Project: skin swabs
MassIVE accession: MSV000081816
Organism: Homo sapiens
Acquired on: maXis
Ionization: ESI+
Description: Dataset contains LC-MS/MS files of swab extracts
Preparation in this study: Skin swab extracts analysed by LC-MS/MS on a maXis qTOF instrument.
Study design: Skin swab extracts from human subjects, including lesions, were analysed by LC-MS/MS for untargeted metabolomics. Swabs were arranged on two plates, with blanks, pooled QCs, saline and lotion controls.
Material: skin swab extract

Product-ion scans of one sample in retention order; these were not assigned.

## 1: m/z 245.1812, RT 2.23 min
> [86.098, 100]
> [199.179, 41]
> [154.069, 33]
> [203.157, 27]
> [121.098, 23]
> [149.089, 13]
> [222.984, 7]
> [225.746, 7]

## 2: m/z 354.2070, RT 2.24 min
> [354.212, 100]
> [204.120, 43]
> [160.100, 31]
> [248.149, 28]
> [352.194, 19]
> [84.089, 15]
> [199.079, 14]
> [222.123, 13]
> [187.040, 13]
> [187.155, 13]

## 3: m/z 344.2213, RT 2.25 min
> [327.201, 100]
> [328.203, 15]
> [133.088, 13]
> [177.110, 6]

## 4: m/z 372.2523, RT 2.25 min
> [327.203, 100]
> [354.214, 38]
> [328.203, 22]
> [355.215, 18]
> [177.113, 12]
> [336.201, 10]
> [133.087, 8]
> [160.110, 6]
> [222.143, 6]
> [211.123, 6]

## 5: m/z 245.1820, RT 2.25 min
> [86.097, 100]
> [199.182, 33]
> [197.131, 24]
> [132.099, 19]
> [227.087, 18]
> [133.106, 17]
> [139.062, 17]
> [232.124, 16]
> [138.073, 9]

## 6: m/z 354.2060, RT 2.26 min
> [354.211, 100]
> [204.123, 62]
> [326.215, 56]
> [160.094, 39]
> [248.155, 39]
> [336.200, 36]
> [352.184, 27]
> [185.075, 23]
> [337.219, 21]
> [177.126, 17]

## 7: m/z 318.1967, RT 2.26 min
> [187.107, 100]
> [159.112, 46]
> [316.207, 17]
> [188.121, 12]
> [201.119, 12]
> [318.199, 9]
> [110.070, 9]
> [316.354, 8]
> [88.034, 8]
> [176.099, 7]

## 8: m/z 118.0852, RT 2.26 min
> [118.086, 100]
> [91.059, 17]

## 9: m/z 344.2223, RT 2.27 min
> [327.201, 100]
> [328.205, 19]
> [133.087, 16]
> [177.118, 7]
> [89.059, 6]
> [229.114, 4]

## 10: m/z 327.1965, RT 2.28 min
> [327.200, 100]
> [133.086, 40]
> [89.060, 31]
> [177.108, 29]
> [133.112, 14]
> [319.653, 12]
> [86.094, 12]
> [221.140, 12]
> [325.279, 12]
> [225.168, 12]

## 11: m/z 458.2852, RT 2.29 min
> [456.746, 100]
> [159.113, 94]
> [86.101, 88]
> [289.172, 78]
> [380.222, 71]
> [210.045, 68]
> [138.063, 63]
> [213.089, 63]
> [263.108, 63]
> [209.110, 60]

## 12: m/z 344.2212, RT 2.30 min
> [327.202, 100]
> [328.202, 15]
> [133.087, 14]
> [344.225, 11]
> [177.113, 8]
> [214.121, 6]
> [89.061, 5]
> [246.148, 4]
> [239.151, 4]

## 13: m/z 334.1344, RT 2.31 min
> [188.071, 100]
> [334.139, 90]
> [205.096, 32]
> [146.066, 25]
> [120.080, 15]
> [332.212, 14]
> [142.064, 13]
> [225.100, 12]
> [173.126, 12]
> [207.045, 12]

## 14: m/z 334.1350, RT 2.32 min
> [188.071, 100]
> [205.094, 30]
> [189.070, 19]
> [146.063, 15]
> [332.233, 13]
> [317.117, 11]
> [177.058, 11]
> [317.154, 10]
> [157.129, 10]
> [298.075, 9]

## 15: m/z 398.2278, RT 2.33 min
> [354.212, 100]
> [147.116, 47]
> [204.128, 42]
> [326.218, 42]
> [169.101, 40]
> [394.857, 37]
> [257.155, 35]
> [173.126, 32]
> [248.148, 32]
> [275.143, 32]

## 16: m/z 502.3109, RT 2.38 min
> [264.181, 100]
> [407.904, 94]
> [276.129, 88]
> [220.154, 79]
> [182.084, 76]
> [500.768, 76]
> [215.140, 72]
> [217.153, 71]
> [444.350, 71]
> [493.295, 69]

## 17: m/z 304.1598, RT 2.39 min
> [188.073, 100]
> [287.137, 68]
> [159.092, 54]
> [205.099, 48]
> [144.082, 23]
> [132.081, 16]
> [133.085, 13]
> [203.136, 12]
> [171.110, 12]
> [206.110, 12]

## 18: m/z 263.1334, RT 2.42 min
> [120.081, 100]
> [206.143, 59]
> [116.070, 34]
> [245.148, 26]
> [117.072, 22]
> [231.097, 22]
> [229.111, 20]
> [228.147, 20]
> [231.118, 19]

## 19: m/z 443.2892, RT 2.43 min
> [398.237, 100]
> [204.122, 37]
> [428.250, 27]
> [129.107, 25]
> [431.445, 22]
> [418.917, 22]
> [86.101, 22]
> [287.136, 21]
> [427.950, 21]
> [392.668, 20]

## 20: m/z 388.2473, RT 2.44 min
> [371.227, 100]
> [372.231, 19]
> [133.086, 13]
> [177.113, 6]
> [89.060, 4]

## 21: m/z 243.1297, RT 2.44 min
> [197.128, 100]
> [132.100, 51]
> [86.097, 18]
> [141.067, 11]
> [113.060, 7]
> [129.071, 7]
> [201.183, 6]
> [207.118, 5]
> [84.971, 4]

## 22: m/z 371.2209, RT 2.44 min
> [133.086, 100]
> [177.112, 60]
> [221.136, 28]
> [89.058, 15]
> [178.115, 15]
> [239.152, 14]
> [327.226, 13]
> [243.133, 13]
> [132.103, 12]
> [352.831, 11]

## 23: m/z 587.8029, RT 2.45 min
> [587.807, 100]
> [159.084, 89]
> [585.790, 78]
> [584.292, 74]
> [93.075, 71]
> [283.112, 71]
> [312.186, 61]
> [370.168, 61]
> [585.279, 60]
> [340.185, 58]

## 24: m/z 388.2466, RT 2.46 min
> [371.228, 100]
> [372.231, 21]
> [133.086, 15]
> [177.111, 10]
> [89.062, 5]
> [106.053, 4]

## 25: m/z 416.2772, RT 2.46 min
> [371.229, 100]
> [398.237, 18]
> [133.085, 15]
> [372.228, 7]
> [228.126, 7]
> [338.214, 6]
> [177.112, 6]
> [327.197, 6]
> [86.099, 6]
> [251.150, 6]

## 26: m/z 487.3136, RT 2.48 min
> [442.268, 100]
> [248.146, 21]
> [292.172, 20]
> [443.265, 18]
> [116.070, 15]
> [264.177, 13]
> [381.227, 11]
> [249.153, 10]
> [76.043, 10]
> [204.130, 10]

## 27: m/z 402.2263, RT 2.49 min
> [385.207, 100]
> [402.232, 35]
> [386.207, 32]
> [103.039, 26]
> [339.201, 24]
> [133.086, 18]
> [387.206, 12]
> [147.067, 12]
> [163.096, 11]
> [177.114, 11]

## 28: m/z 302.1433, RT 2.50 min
> [159.094, 100]
> [285.125, 42]
> [114.055, 21]
> [171.079, 18]
> [132.080, 17]
> [180.103, 14]
> [170.060, 12]
> [286.114, 12]
> [273.137, 11]
> [160.094, 11]

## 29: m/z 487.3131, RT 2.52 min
> [442.262, 100]
> [443.264, 26]
> [292.173, 19]
> [248.151, 16]
> [204.125, 11]
> [160.098, 11]
> [424.253, 9]
> [336.202, 9]
> [414.269, 9]
> [136.074, 4]

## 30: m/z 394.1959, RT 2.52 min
> [120.081, 100]
> [394.191, 92]
> [307.148, 68]
> [110.073, 66]
> [198.111, 62]
> [167.091, 61]
> [203.123, 57]
> [205.099, 56]
> [320.190, 56]
> [183.096, 55]

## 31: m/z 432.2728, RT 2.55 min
> [415.254, 100]
> [416.259, 28]
> [133.087, 16]
> [177.113, 10]
> [89.061, 6]
> [228.122, 6]
> [417.254, 4]

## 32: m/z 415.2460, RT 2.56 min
> [415.252, 100]
> [133.086, 45]
> [177.114, 26]
> [89.062, 13]
> [228.124, 11]
> [399.189, 8]
> [283.175, 7]
> [327.192, 7]
> [221.137, 7]
> [413.488, 6]

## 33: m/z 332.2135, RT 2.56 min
> [201.127, 100]
> [173.128, 62]
> [199.148, 50]
> [171.151, 24]
> [332.215, 18]
> [174.140, 16]
> [297.112, 12]
> [132.099, 10]
> [144.069, 10]
> [185.080, 10]

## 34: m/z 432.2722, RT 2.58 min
> [415.255, 100]
> [416.258, 21]
> [177.112, 14]
> [133.086, 12]
> [89.062, 8]
> [417.261, 5]

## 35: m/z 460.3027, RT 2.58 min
> [415.253, 100]
> [442.269, 36]
> [133.088, 26]
> [177.111, 22]
> [416.255, 11]
> [221.140, 10]
> [228.123, 8]
> [415.308, 8]
> [89.057, 7]
> [456.232, 6]

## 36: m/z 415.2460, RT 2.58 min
> [133.086, 100]
> [89.061, 40]
> [177.113, 31]
> [371.229, 24]
> [221.143, 14]
> [265.167, 13]
> [178.115, 10]
> [413.130, 9]
> [327.209, 9]
> [397.244, 9]

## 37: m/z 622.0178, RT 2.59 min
> [187.144, 100]
> [231.095, 66]
> [229.120, 64]
> [227.930, 48]
> [289.953, 43]
> [274.929, 43]
> [314.153, 39]
> [351.952, 39]
> [539.996, 37]
> [477.986, 36]

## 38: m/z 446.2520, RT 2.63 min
> [446.259, 100]
> [429.235, 99]
> [430.233, 16]
> [103.039, 15]
> [207.120, 10]
> [177.110, 9]
> [221.147, 8]
> [315.164, 7]
> [191.089, 6]
> [265.163, 6]

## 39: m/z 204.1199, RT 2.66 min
> [158.118, 100]
> [204.123, 45]
> [86.096, 11]
> [186.112, 7]
> [132.104, 6]
> [159.120, 5]

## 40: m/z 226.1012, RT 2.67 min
> [162.009, 100]
> [210.999, 79]
> [186.117, 70]
> [156.030, 68]
> [123.081, 64]
> [184.977, 62]
> [184.926, 51]
> [127.074, 41]

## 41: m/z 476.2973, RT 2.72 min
> [459.280, 100]
> [460.284, 20]
> [133.086, 17]
> [177.113, 7]
> [221.137, 6]
> [461.279, 5]
> [89.060, 4]
> [265.168, 4]

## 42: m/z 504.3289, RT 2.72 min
> [459.289, 100]
> [486.291, 78]
> [133.089, 58]
> [460.282, 42]
> [458.300, 20]
> [501.488, 17]
> [275.151, 17]
> [104.047, 16]
> [487.298, 15]
> [452.180, 15]

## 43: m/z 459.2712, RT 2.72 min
> [133.085, 100]
> [177.116, 53]
> [329.142, 39]
> [136.074, 33]
> [330.160, 33]
> [371.235, 33]
> [457.295, 28]
> [309.188, 26]
> [415.264, 26]
> [268.131, 25]

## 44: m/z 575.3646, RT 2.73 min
> [530.318, 100]
> [336.202, 40]
> [292.173, 40]
> [531.320, 25]
> [380.224, 17]
> [502.336, 13]
> [204.121, 12]
> [248.153, 11]
> [560.321, 10]
> [572.661, 8]

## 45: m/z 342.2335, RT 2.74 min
> [211.144, 100]
> [183.149, 63]
> [245.183, 43]
> [213.164, 25]
> [278.135, 14]
> [187.127, 13]
> [229.149, 13]
> [212.144, 12]
> [182.189, 11]
> [340.720, 11]

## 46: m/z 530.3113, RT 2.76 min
> [527.291, 100]
> [120.080, 84]
> [528.714, 81]
> [293.171, 57]
> [132.097, 54]
> [257.121, 54]
> [330.669, 54]
> [217.140, 51]
> [185.161, 46]
> [186.089, 46]

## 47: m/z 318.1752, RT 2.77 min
> [318.174, 100]
> [159.092, 66]
> [301.157, 44]
> [205.098, 29]
> [199.129, 22]
> [188.077, 19]
> [292.172, 18]
> [132.081, 17]
> [166.088, 16]
> [170.060, 16]

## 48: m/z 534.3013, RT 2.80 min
> [517.284, 100]
> [148.066, 21]
> [443.754, 16]
> [294.195, 15]
> [249.145, 14]
> [426.198, 14]
> [499.766, 13]
> [255.170, 13]
> [531.283, 13]
> [247.098, 12]

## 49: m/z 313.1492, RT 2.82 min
> [120.081, 100]
> [166.087, 20]
> [121.084, 17]
> [167.046, 10]
> [120.106, 9]
> [192.109, 8]
> [272.185, 8]
> [295.206, 7]
> [161.108, 7]
> [167.088, 7]

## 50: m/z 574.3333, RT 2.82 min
> [574.336, 100]
> [336.202, 81]
> [424.265, 50]
> [355.084, 40]
> [546.348, 39]
> [380.218, 39]
> [299.146, 38]
> [88.041, 36]
> [562.290, 34]
> [334.189, 32]

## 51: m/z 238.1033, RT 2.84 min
> [192.102, 100]
> [120.082, 48]
> [166.087, 23]
> [220.097, 11]
> [193.105, 6]
> [121.085, 4]

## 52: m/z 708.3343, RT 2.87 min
> [642.797, 100]
> [303.150, 97]
> [487.207, 88]
> [86.095, 85]
> [602.265, 78]
> [640.356, 77]
> [670.551, 77]
> [358.204, 67]
> [604.803, 66]
> [700.564, 64]

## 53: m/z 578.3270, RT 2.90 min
> [561.308, 100]
> [103.041, 81]
> [175.097, 50]
> [133.084, 44]
> [338.218, 37]
> [147.066, 33]
> [177.120, 29]
> [133.061, 28]
> [490.957, 23]
> [289.196, 22]

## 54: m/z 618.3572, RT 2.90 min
> [337.204, 100]
> [540.006, 67]
> [615.727, 67]
> [408.226, 63]
> [567.336, 62]
> [268.989, 56]
> [467.263, 53]
> [417.178, 51]
> [615.980, 51]
> [160.105, 50]

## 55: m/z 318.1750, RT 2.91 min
> [301.159, 100]
> [159.091, 47]
> [245.126, 18]
> [302.150, 18]
> [289.111, 17]
> [301.068, 17]
> [205.102, 15]
> [161.134, 15]
> [170.063, 14]
> [302.173, 14]

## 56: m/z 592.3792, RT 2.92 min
> [584.714, 100]
> [471.744, 97]
> [426.717, 83]
> [529.569, 83]
> [405.182, 82]
> [362.235, 79]
> [225.118, 77]
> [177.107, 73]
> [205.106, 71]
> [120.081, 70]

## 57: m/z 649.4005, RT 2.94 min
> [632.384, 100]
> [306.193, 35]
> [350.221, 31]
> [218.141, 30]
> [633.382, 25]
> [394.242, 21]
> [438.265, 20]
> [646.334, 15]
> [185.093, 13]
> [424.164, 12]

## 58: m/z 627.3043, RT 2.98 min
> [569.315, 100]
> [624.375, 52]
> [197.125, 35]
> [544.576, 34]
> [625.066, 32]
> [539.979, 27]
> [552.250, 25]
> [608.339, 25]
> [585.297, 24]
> [570.311, 24]

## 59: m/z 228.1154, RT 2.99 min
> [210.075, 100]
> [137.057, 93]
> [211.996, 70]
> [210.047, 23]

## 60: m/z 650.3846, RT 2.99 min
> [560.266, 100]
> [605.357, 97]
> [566.622, 51]
> [87.045, 50]
> [133.072, 48]
> [186.079, 46]
> [644.562, 44]
> [328.899, 44]
> [367.200, 44]
> [610.198, 44]
